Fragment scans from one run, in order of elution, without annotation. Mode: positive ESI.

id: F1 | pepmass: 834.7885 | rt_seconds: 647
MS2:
535.508   6%
537.523   100%
547.477   5%
561.521   92%
563.543   8%
575.502   30%
589.555   9%
817.763   8%
834.783   76%

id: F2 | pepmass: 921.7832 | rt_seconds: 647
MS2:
239.237   4%
247.241   1%
265.252   4%
267.270   3%
313.274   2%
341.306   2%
549.484   2%
551.503   3%
577.516   28%
578.526   1%
579.530   27%
605.547   30%
606.546   2%
633.577   2%
746.600   2%
921.783   100%

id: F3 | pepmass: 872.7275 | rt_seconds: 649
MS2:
573.482   10%
575.502   100%
599.501   64%
601.516   12%
854.712   30%
855.740   24%

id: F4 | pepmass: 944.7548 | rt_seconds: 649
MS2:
337.273   1%
491.372   5%
515.405   2%
517.388   1%
529.382   2%
547.392   1%
595.554   1%
599.501   17%
600.502   3%
601.508   3%
611.459   2%
613.481   14%
615.504   2%
629.478   4%
643.557   2%
645.579   4%
646.587   5%
647.483   2%
647.582   5%
657.574   1%
769.597   3%
771.618   1%
779.613   2%
875.710   2%
893.720   9%
909.722   2%
927.831   5%
944.752   100%

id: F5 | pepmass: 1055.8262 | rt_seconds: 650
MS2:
116.968   8%
195.035   100%
910.773   6%
995.836   5%

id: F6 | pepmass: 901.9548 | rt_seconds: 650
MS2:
599.503   6%
600.505   12%
601.519   52%
602.522   100%
603.534   36%
604.537   70%
884.776   24%

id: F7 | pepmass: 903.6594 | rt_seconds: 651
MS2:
601.518   26%
602.523   39%
603.534   65%
604.538   100%
605.549   23%
606.551   31%
886.797   10%

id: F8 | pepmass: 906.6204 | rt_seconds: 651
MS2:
575.502   6%
576.507   8%
577.514   9%
603.535   39%
604.539   92%
605.545   100%
606.554   79%
607.559   74%
608.569   29%
609.572   20%
631.563   7%
632.569   12%
633.573   10%

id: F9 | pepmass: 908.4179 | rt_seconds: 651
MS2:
577.510   6%
578.514   8%
603.536   13%
604.538   41%
605.539   100%
606.546   93%
607.556   83%
608.562   58%
609.571   24%
610.575   15%
632.573   8%
633.569   8%
634.572   5%
906.833   8%

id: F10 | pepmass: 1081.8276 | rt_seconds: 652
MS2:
116.969   6%
195.036   100%
653.559   8%
1081.828   64%

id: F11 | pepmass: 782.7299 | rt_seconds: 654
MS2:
184.076   30%
262.253   6%
264.268   22%
280.266   1%
390.311   2%
500.474   3%
502.501   17%
509.456   4%
523.469   3%
523.498   2%
526.510   2%
537.484   3%
577.520   3%
723.503   2%
780.220   3%
782.733   100%

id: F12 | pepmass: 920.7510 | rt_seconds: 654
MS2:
575.503   13%
576.505   5%
577.513   6%
589.481   7%
591.531   7%
592.536   10%
593.538   7%
603.533   24%
604.537   51%
605.542   58%
606.554   19%
607.557   18%
613.479   8%
617.548   15%
618.554   28%
619.561   65%
620.569   90%
621.573   100%
622.585   15%
623.587   15%
631.562   5%
632.569   9%
633.571   11%
646.586   7%
647.589   10%
745.596   5%
869.724   5%
903.830   7%

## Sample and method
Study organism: Homo sapiens/Rattus norvegicus
Method: QTOF positive mode
Title: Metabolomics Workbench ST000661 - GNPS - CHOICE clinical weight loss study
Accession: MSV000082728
